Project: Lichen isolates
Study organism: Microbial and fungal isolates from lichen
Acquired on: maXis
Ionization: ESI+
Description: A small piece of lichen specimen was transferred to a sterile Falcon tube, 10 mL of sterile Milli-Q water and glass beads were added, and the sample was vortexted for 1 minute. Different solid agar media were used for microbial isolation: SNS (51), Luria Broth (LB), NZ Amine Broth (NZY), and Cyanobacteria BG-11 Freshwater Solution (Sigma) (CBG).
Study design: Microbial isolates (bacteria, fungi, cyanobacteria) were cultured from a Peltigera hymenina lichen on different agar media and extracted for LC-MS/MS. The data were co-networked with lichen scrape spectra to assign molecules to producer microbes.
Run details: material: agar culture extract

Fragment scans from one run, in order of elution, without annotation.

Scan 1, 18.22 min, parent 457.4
        mz  intensity
      92.9          7
     112.8          9
     122.4          7
     147.1          6
     266.0          7
     293.2          7
     314.0          7
     319.2          8
     324.1          7
     359.5          7
     387.2          8
     455.3         23
     457.3          9
     457.3        100

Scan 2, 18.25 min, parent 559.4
        mz  intensity
     114.8          5
     137.1          5
     166.6          6
     226.9          5
     284.9          5
     317.0          5
     321.4          5
     345.2          6
     365.6          5
     515.4          6
     555.4          5
     559.0          7
     559.1         12
     559.4        100

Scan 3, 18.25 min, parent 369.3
        mz  intensity
     129.1          7
     130.0          6
     212.2          6
     213.7          6
     229.2          8
     256.2          6
     309.3          7
     323.7          6
     327.2          7
     337.9         10
     355.1          6
     367.2          8
     367.4          6
     369.3        100

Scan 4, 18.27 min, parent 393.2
        mz  intensity
     126.7          7
     130.0          7
     195.1          6
     267.2          6
     268.9          7
     320.3          6
     325.3          7
     329.1          6
     386.3          7
     391.3          6
     391.3         10
     392.9          7
     393.1          6
     393.2        100

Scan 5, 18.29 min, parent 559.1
        mz  intensity
     130.0          4
     181.1          4
     182.0          4
     191.6          4
     203.2          4
     214.0          3
     227.0          4
     301.3          4
     488.8          4
     511.5          4
     555.8          4
     557.5          5
     559.1        100
     559.4         50

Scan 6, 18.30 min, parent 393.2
        mz  intensity
      67.4          7
     155.1          8
     170.4          6
     172.1          7
     249.2         17
     251.2          7
     253.3          8
     325.3          7
     352.1          9
     375.2          6
     375.3         10
     391.2          7
     393.2        100
     393.3          7

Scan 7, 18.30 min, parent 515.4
        mz  intensity
     150.1          6
     209.6          6
     226.9          9
     243.9          7
     290.6          8
     311.9          6
     373.4          6
     428.4          7
     429.3          6
     480.2          7
     513.3          7
     513.4          9
     515.0          6
     515.4        100

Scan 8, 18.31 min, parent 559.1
        mz  intensity
     213.1          3
     266.0          3
     388.3          3
     395.5          3
     459.4          3
     469.6          4
     503.4          4
     515.4          3
     555.9          6
     557.1          7
     559.1        100
     559.3          4
     559.4         39
     559.5          4

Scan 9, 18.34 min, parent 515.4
        mz  intensity
     130.0          4
     133.1          4
     184.9          4
     242.9          5
     277.2          4
     301.0          4
     379.9          5
     421.2          4
     469.3          5
     497.3          4
     512.3          4
     512.4          5
     513.4          4
     515.4        100

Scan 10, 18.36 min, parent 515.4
        mz  intensity
     186.1          6
     202.1          6
     227.0         18
     246.1          7
     299.1          6
     324.2          6
     374.3          8
     382.5          6
     427.3          6
     466.2          6
     481.3          6
     483.3          6
     509.9          6
     515.4        100

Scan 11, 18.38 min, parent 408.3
        mz  intensity
      58.8          8
     151.1          9
     192.1          9
     206.1         11
     221.2         39
     222.2         18
     236.2         17
     248.2         16
     250.2        100
     264.2          8
     266.2         30
     290.9          8
     362.3         12
     406.3         21

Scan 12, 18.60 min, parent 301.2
        mz  intensity
     101.5          4
     128.8          5
     130.5          4
     133.1          6
     134.7          7
     188.8          5
     203.3          4
     245.2          5
     253.2          5
     262.1          4
     268.0          4
     301.1          6
     301.1         11
     301.2        100

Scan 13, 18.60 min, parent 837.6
        mz  intensity
     173.1         17
     301.2         24
     302.2         12
     305.2         11
     408.3         14
     423.4         11
     455.3         20
     457.3         13
     768.1         13
     779.7         14
     816.9         10
     835.5         12
     835.7         11
     837.6        100

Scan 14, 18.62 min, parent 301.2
        mz  intensity
      74.5          5
      86.2          5
      97.1          5
     104.5          6
     126.4          6
     178.5          5
     186.4          5
     228.8          5
     240.2          7
     252.1          5
     258.3          9
     299.1          5
     301.1         12
     301.2        100

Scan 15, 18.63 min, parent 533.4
        mz  intensity
     147.1          4
     151.1          3
     173.1          3
     282.2          3
     301.2          3
     359.3          4
     378.2          3
     412.3          3
     496.9          3
     531.4          9
     531.4          4
     531.4          4
     533.0          3
     533.4        100

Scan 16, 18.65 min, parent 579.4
        mz  intensity
      82.0         11
      88.9         10
     190.9         11
     221.2         19
     301.1         11
     301.2        100
     302.2         34
     450.0         13
     529.8         11
     576.4         18
     576.5         13
     577.3         22
     577.4         11
     579.4         46

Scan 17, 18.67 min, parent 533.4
        mz  intensity
     184.9          9
     197.1          6
     199.6          7
     217.1          7
     250.2         10
     432.4          7
     467.2          7
     469.1          7
     513.0          7
     529.2          7
     531.4         11
     531.4         33
     533.2          6
     533.4        100

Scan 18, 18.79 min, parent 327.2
        mz  intensity
      77.1          5
     107.2          6
     159.0          8
     169.5          8
     186.2          7
     191.1          8
     224.9          6
     259.6          8
     261.1         12
     275.6          6
     294.3          7
     325.2          7
     325.2          5
     327.2        100

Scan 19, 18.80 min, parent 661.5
        mz  intensity
     125.1          6
     216.2          7
     267.2          7
     325.1          7
     338.3          7
     358.2          6
     510.4          7
     619.0          8
     658.4          7
     658.4         10
     659.5          8
     661.5        100
     661.5         10
     661.6          9

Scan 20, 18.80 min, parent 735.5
        mz  intensity
     211.1          8
     227.0         11
     228.0          8
     327.2         12
     329.2         11
     449.4         10
     463.1         11
     463.2         12
     493.0         11
     548.8          9
     560.9          8
     564.3          9
     682.5          9
     735.5        100

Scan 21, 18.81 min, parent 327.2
        mz  intensity
     126.9          6
     198.6          5
     203.2          5
     224.1          6
     241.1          5
     249.3          6
     261.1          6
     264.0          6
     268.3          5
     269.5          6
     305.1          5
     325.3          5
     327.2         13
     327.2        100

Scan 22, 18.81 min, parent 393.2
        mz  intensity
      91.0          6
     106.1          7
     106.3          6
     143.1          7
     293.2          7
     319.2          6
     327.2         25
     328.2          7
     337.0          6
     365.1          6
     391.2          6
     391.2          8
     391.3         12
     393.2        100

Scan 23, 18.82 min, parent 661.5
        mz  intensity
     119.3          7
     195.7          8
     319.2          7
     353.2          8
     435.3          7
     442.3         12
     461.2          8
     495.3          7
     657.9          8
     658.5          8
     658.6         12
     658.9          7
     661.1          8
     661.5        100

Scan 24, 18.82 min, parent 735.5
        mz  intensity
     159.0         10
     164.0          8
     205.0          9
     217.2          8
     319.2          8
     327.2         12
     439.2          8
     441.3         10
     443.3          8
     463.2         17
     733.5         10
     734.0          9
     735.5        100
     735.7          9

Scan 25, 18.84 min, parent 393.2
        mz  intensity
      71.0          4
     124.1          5
     172.8          4
     313.2          4
     324.4          5
     327.2         29
     331.3          4
     332.2          4
     390.2          4
     390.4          5
     391.2          4
     391.3          6
     393.2        100
     393.3          8

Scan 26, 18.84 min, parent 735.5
        mz  intensity
      84.0          9
     159.0          9
     204.0          8
     218.1          8
     301.2          9
     327.2         18
     327.8          8
     328.2         11
     359.6          9
     378.4          8
     385.2          8
     463.2         16
     660.4          8
     735.5        100

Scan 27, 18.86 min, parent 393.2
        mz  intensity
     243.4          5
     245.0          4
     245.8          4
     261.7          4
     277.2          4
     282.2          4
     309.6          4
     315.3          4
     327.2         41
     328.2         11
     383.8          4
     391.3          5
     393.2        100
     393.3          6

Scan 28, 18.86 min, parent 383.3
        mz  intensity
     125.0          8
     150.1          7
     156.0          8
     171.0          8
     172.1          7
     187.0          9
     203.0          7
     327.2         14
     340.2          7
     341.2          8
     364.2          8
     381.3          8
     383.3         21
     383.3        100

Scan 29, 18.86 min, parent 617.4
        mz  intensity
     173.1         25
     217.1         14
     345.2         11
     463.7         11
     467.3         10
     516.9         10
     553.5         10
     580.7         11
     615.0         10
     615.1         21
     615.4         14
     615.5         16
     615.5         20
     617.4        100

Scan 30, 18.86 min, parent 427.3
        mz  intensity
     173.1          9
     227.0         14
     256.1          9
     285.1         11
     326.2          8
     328.2         15
     361.0          9
     386.2          8
     407.4         11
     410.2          9
     410.4         10
     414.0          8
     424.4          8
     427.3        100
